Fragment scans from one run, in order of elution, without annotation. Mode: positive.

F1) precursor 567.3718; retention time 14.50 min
95.0806 166
97.0589 165
99.0426 199
133.0989 165
260.0947 431
273.1259 179
277.0956 270
278.1035 346
279.1144 306
289.1971 320
290.1748 172
291.2406 174
293.0921 181
299.2038 239
307.1264 188
333.2220 172
343.1164 233
343.2177 177
353.2399 188
372.1223 188
377.2526 315
392.1588 342
393.1483 174
397.2413 161
401.1313 161
403.1580 177
416.1649 161
421.2829 159
432.1388 165
433.1619 232
455.1701 170
503.2753 192
541.3344 203
564.3459 295
565.3417 601
567.3661 999

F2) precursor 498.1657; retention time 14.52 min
253.0662 31
255.0890 199
256.1012 230
257.0987 123
258.1117 51
259.0852 39
273.0892 41
278.1112 77
283.0866 139
284.0910 76
288.0897 177
301.0961 999
302.1041 470
303.1049 86
309.0894 56
319.1082 77
343.1095 85
361.1179 134
496.2209 58

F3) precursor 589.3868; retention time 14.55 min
89.0506 128
99.0377 164
121.0929 322
130.0686 160
133.0862 232
139.1048 211
255.1290 132
272.0932 157
274.0859 210
278.0970 184
280.1024 188
282.1137 119
283.1763 179
287.1833 125
289.1896 147
290.2679 999
291.2757 265
333.2444 235
351.7237 125
377.2491 210
401.1654 152
421.2740 164
447.3019 122
450.1732 175
452.1493 182
454.1532 128
461.1368 149
464.2807 131
509.3327 234
559.1499 125
563.3770 126
570.1658 156
571.1776 134
572.3745 179
575.1884 176
587.2267 250

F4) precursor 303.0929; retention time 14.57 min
91.0527 323
95.1018 106
102.0460 491
103.0485 160
105.0649 245
111.0792 197
119.0841 183
122.0980 118
123.0698 118
128.0456 265
129.0560 999
130.0566 177
133.0531 301
164.0642 98
243.0921 100
255.0926 150
257.1041 199
263.0899 104
266.0877 162
268.0889 126
273.0854 108
279.0515 104
281.1035 112
283.1400 138
284.0997 116
286.1092 94
287.2163 134
301.1989 166
303.0921 387

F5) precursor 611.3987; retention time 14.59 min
121.0968 67
133.0824 134
139.1102 62
259.0853 71
265.1683 96
278.1101 54
283.1725 43
287.1701 56
289.2029 45
290.2699 999
291.2751 207
295.1789 39
299.1087 45
302.0977 55
307.6957 51
309.1892 65
311.0901 58
323.1160 48
329.0895 97
330.0919 44
333.2209 72
353.2195 70
377.2468 56
382.1524 41
421.2845 65
463.2755 39
465.3145 55
476.1258 227
477.1233 86
564.3799 39
585.3615 64
592.1922 45
593.8783 49
594.1901 51
607.3830 46
609.3337 72

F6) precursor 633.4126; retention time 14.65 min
121.0976 63
130.0595 48
133.0834 217
259.0863 45
265.1625 56
277.0908 97
283.1203 67
285.6980 43
287.1705 57
289.1956 63
290.2683 999
291.2643 176
293.0970 52
295.6839 54
307.7052 46
311.2092 47
315.2143 97
327.1951 70
335.0893 46
343.2339 67
348.1411 55
351.1122 66
352.0851 84
353.2061 51
371.2214 83
377.2602 53
397.2354 47
409.2403 65
421.2786 97
435.1418 44
465.3041 55
509.3218 46
553.3522 45
616.3993 68
630.3002 48
631.2466 132

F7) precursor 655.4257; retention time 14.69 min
107.0426 148
117.0907 114
133.0832 281
270.1055 84
278.1121 99
289.2009 223
290.2691 999
291.2720 82
299.1125 104
299.1737 89
300.1203 88
303.0768 91
307.1128 101
316.0808 78
334.2234 94
337.1155 81
347.1307 100
353.2251 90
357.1144 134
365.0888 87
369.1064 122
378.1600 96
382.0961 84
398.2615 88
401.1344 90
421.2708 93
465.3068 88
475.3065 77
509.3372 85
520.2172 85
527.8519 99
554.3596 104
623.2031 98
625.2109 104
638.4089 119
653.2495 137

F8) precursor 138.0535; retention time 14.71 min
77.5060 45
96.2656 178
109.1021 303
120.0470 999
120.2417 98
121.3146 71

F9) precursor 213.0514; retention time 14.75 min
98.0557 182
99.0563 59
101.0397 109
102.0274 999
103.0693 97
104.0529 156
110.0184 57
112.0266 97
112.9233 32
114.0910 172
115.0529 879
116.0537 301
117.0617 117
118.0361 180
120.0455 303
121.0757 81
124.0577 79
126.0304 71
129.0430 407
130.0383 989
132.0608 105
138.1223 101
139.0398 95
140.0460 135
141.0811 69
142.0615 63
158.0629 85
167.0823 123
168.0648 51
169.0751 99
170.0573 111

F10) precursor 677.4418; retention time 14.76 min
133.0857 357
156.0697 292
259.1044 275
275.0832 333
277.1051 659
278.1128 457
283.0818 361
289.2091 302
290.2639 567
291.1103 302
292.0888 347
295.6875 793
297.1033 415
307.7142 292
308.2177 285
310.1703 333
323.1775 999
349.1402 278
351.0833 405
377.2124 323
378.0903 299
378.2202 295
380.2590 306
404.1591 357
465.3086 491
476.3054 395
509.3169 340
518.8179 306
533.3202 282
543.1714 288
553.3434 340
659.9060 450
660.2045 426
669.4099 340
674.3228 306
675.3412 556

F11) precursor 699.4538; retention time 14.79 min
93.0677 379
121.1014 994
133.0846 645
134.0873 492
259.0780 433
261.1006 546
266.1551 384
273.0723 394
277.0974 719
284.1096 773
285.6942 453
286.1086 468
289.2010 502
290.2492 615
295.6861 999
308.1993 576
309.1652 428
316.1072 507
321.2104 541
323.1682 502
333.2335 487
377.0934 399
377.2452 640
396.1505 610
397.2883 847
408.1482 413
412.1413 477
428.1303 719
441.1478 443
459.2851 443
587.2202 477
681.9299 477
682.4462 532
684.1617 551
696.4451 477
697.2866 979

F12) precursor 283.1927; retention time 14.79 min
92.0243 243
92.9327 207
94.0745 235
95.0800 364
103.0545 564
104.0678 285
105.0641 792
106.0315 235
106.1163 243
108.9510 200
111.0371 228
117.0733 271
119.0943 321
121.0263 999
122.0680 264
130.0687 571
131.0817 599
132.0533 342
137.0439 264
165.1039 185
185.0756 378
187.1472 214
205.9388 264
212.1179 235
254.0985 285
257.1011 185
263.0720 200
265.0399 271
266.2306 143
267.0925 250
268.1089 285
279.0975 171
281.1243 257

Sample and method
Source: Streptomyces
Mass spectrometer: micrOTOF-Q II
Run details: insecticidal activity class: C; setting: deep sea; extract: ethyl acetate; method: C18 reverse phase, ESI positive, micrOTOF-Q II; medium: A1 liquid medium; material: bacterial culture extract
Dataset: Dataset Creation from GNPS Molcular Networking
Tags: Marine, Bacteria
Accession: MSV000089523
